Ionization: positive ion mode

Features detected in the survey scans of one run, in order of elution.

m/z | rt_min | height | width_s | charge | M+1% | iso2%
409.350 | 15.28 | 3.8e1 | 2 | - | - | -
530.462 | 15.29 | 1.3e2 | 4 | - | - | -
801.455 | 15.29 | 7.3e1 | 9 | - | - | -
487.372 | 15.29 | 6.8e1 | 4 | - | - | -
165.992 | 15.29 | 6.6e1 | 40 | - | - | -
968.565 | 15.29 | 6.3e1 | 6 | - | - | -
141.960 | 15.29 | 6.1e1 | 4 | - | - | -
656.593 | 15.29 | 5.5e1 | 8 | - | - | -
458.352 | 15.29 | 3.6e1 | 6 | - | - | -
424.365 | 15.30 | 1.1e2 | 13 | - | - | -
658.496 | 15.30 | 1.1e2 | 39 | 1 | 48 | -
284.911 | 15.30 | 1.1e2 | 51 | 1 | 30 | -
640.557 | 15.30 | 6.0e1 | 6 | - | - | -
672.513 | 15.30 | 5.9e1 | 9 | - | - | -
446.358 | 15.30 | 5.3e1 | 10 | - | - | -
623.253 | 15.30 | 4.4e1 | 5 | - | - | -
527.527 | 15.30 | 4.3e1 | 18 | - | - | -
470.460 | 15.31 | 1.5e2 | 51 | - | - | -
584.493 | 15.31 | 1.5e2 | 4 | - | - | -
596.592 | 15.31 | 1.0e2 | 19 | - | - | -
396.334 | 15.31 | 9.1e1 | 15 | - | - | -
474.393 | 15.31 | 7.0e1 | 27 | - | - | -
501.390 | 15.31 | 6.8e1 | 5 | - | - | -
569.571 | 15.31 | 5.7e1 | 3 | - | - | -
412.375 | 15.31 | 4.6e1 | 4 | - | - | -
541.538 | 15.31 | 4.5e1 | 3 | - | - | -
840.532 | 15.31 | 4.1e1 | 6 | - | - | -
509.472 | 15.31 | 1.5e2 | 7 | - | - | -
484.376 | 15.31 | 1.5e2 | 38 | - | - | -
454.427 | 15.31 | 1.2e2 | 2 | - | - | -
581.412 | 15.31 | 1.1e2 | 10 | - | - | -
746.542 | 15.31 | 8.2e1 | 6 | - | - | -
595.585 | 15.31 | 7.0e1 | 8 | - | - | -
589.525 | 15.31 | 6.9e1 | 3 | - | - | -
656.581 | 15.31 | 6.0e1 | 3 | - | - | -
394.340 | 15.31 | 4.5e1 | 3 | - | - | -
407.326 | 15.31 | 3.6e1 | 9 | - | - | -
223.988 | 15.32 | 1.4e2 | 48 | - | - | -
616.556 | 15.32 | 1.2e2 | 4 | - | - | -
598.504 | 15.32 | 1.2e2 | 8 | - | - | -
783.443 | 15.32 | 1.1e2 | 7 | 1 | 51 | -
636.621 | 15.32 | 1.0e2 | 16 | - | - | -
630.576 | 15.32 | 9.3e1 | 7 | - | - | -
489.405 | 15.32 | 7.1e1 | 3 | - | - | -
245.878 | 15.32 | 6.0e1 | 3 | - | - | -
256.916 | 15.32 | 4.9e1 | 6 | - | - | -
111.327 | 15.32 | 4.2e1 | 17 | - | - | -
792.508 | 15.32 | 4.2e1 | 5 | - | - | -
611.608 | 15.32 | 4.1e1 | 3 | - | - | -
302.897 | 15.32 | 4.0e1 | 7 | - | - | -
113.967 | 15.32 | 3.9e1 | 35 | - | - | -
438.388 | 15.33 | 1.4e2 | 32 | - | - | -
634.606 | 15.33 | 1.0e2 | 12 | 1 | 64 | -
600.529 | 15.33 | 9.1e1 | 7 | - | - | -
401.279 | 15.33 | 7.2e1 | 4 | - | - | -
426.395 | 15.33 | 6.2e1 | 4 | - | - | -
380.319 | 15.33 | 5.6e1 | 4 | - | - | -
494.799 | 15.33 | 5.1e1 | 12 | - | - | -
682.603 | 15.33 | 5.1e1 | 5 | - | - | -
412.382 | 15.33 | 4.8e1 | 3 | - | - | -
661.623 | 15.33 | 4.8e1 | 6 | - | - | -
270.279 | 15.33 | 3.9e1 | 14 | - | - | -
761.462 | 15.34 | 1.4e2 | 3 | - | - | -
483.460 | 15.34 | 1.2e2 | 18 | - | - | -
440.349 | 15.34 | 1.1e2 | 11 | - | - | -
529.427 | 15.34 | 1.0e2 | 15 | - | - | -
371.097 | 15.34 | 9.6e1 | 6 | 1 | 36 | 24
623.610 | 15.34 | 6.3e1 | 9 | - | - | -
449.376 | 15.34 | 5.5e1 | 5 | - | - | -
638.646 | 15.34 | 5.2e1 | 3 | - | - | -
643.592 | 15.34 | 3.9e1 | 3 | - | - | -
594.572 | 15.35 | 1.5e2 | 10 | 1 | 56 | -
525.502 | 15.35 | 1.2e2 | 5 | - | - | -
505.438 | 15.35 | 9.9e1 | 6 | - | - | -
583.429 | 15.35 | 9.4e1 | 3 | - | - | -
676.645 | 15.35 | 6.9e1 | 18 | - | - | -
527.523 | 15.35 | 6.8e1 | 4 | - | - | -
486.395 | 15.35 | 5.7e1 | 10 | - | - | -
541.442 | 15.35 | 5.3e1 | 3 | - | - | -
556.461 | 15.36 | 1.3e2 | 9 | - | - | -
467.423 | 15.36 | 1.0e2 | 23 | - | - | -
579.554 | 15.36 | 9.2e1 | 9 | - | - | -
422.364 | 15.36 | 8.8e1 | 7 | - | - | -
581.573 | 15.36 | 8.0e1 | 4 | - | - | -
448.379 | 15.36 | 6.2e1 | 5 | - | - | -
659.493 | 15.36 | 5.7e1 | 9 | - | - | -
141.987 | 15.37 | 1.5e2 | 7 | - | - | -
476.414 | 15.37 | 1.1e2 | 46 | - | - | -
644.594 | 15.37 | 9.6e1 | 23 | - | - | -
646.604 | 15.37 | 9.5e1 | 24 | - | - | -
498.387 | 15.37 | 8.8e1 | 5 | - | - | -
488.404 | 15.37 | 8.2e1 | 4 | - | - | -
553.542 | 15.37 | 8.2e1 | 9 | - | - | -
460.375 | 15.37 | 6.9e1 | 15 | - | - | -
780.492 | 15.37 | 5.7e1 | 4 | - | - | -
428.409 | 15.37 | 5.5e1 | 12 | - | - | -
111.280 | 15.37 | 5.0e1 | 12 | - | - | -
555.442 | 15.37 | 4.8e1 | 5 | - | - | -
686.644 | 15.37 | 4.6e1 | 3 | - | - | -
785.457 | 15.37 | 4.5e1 | 7 | - | - | -
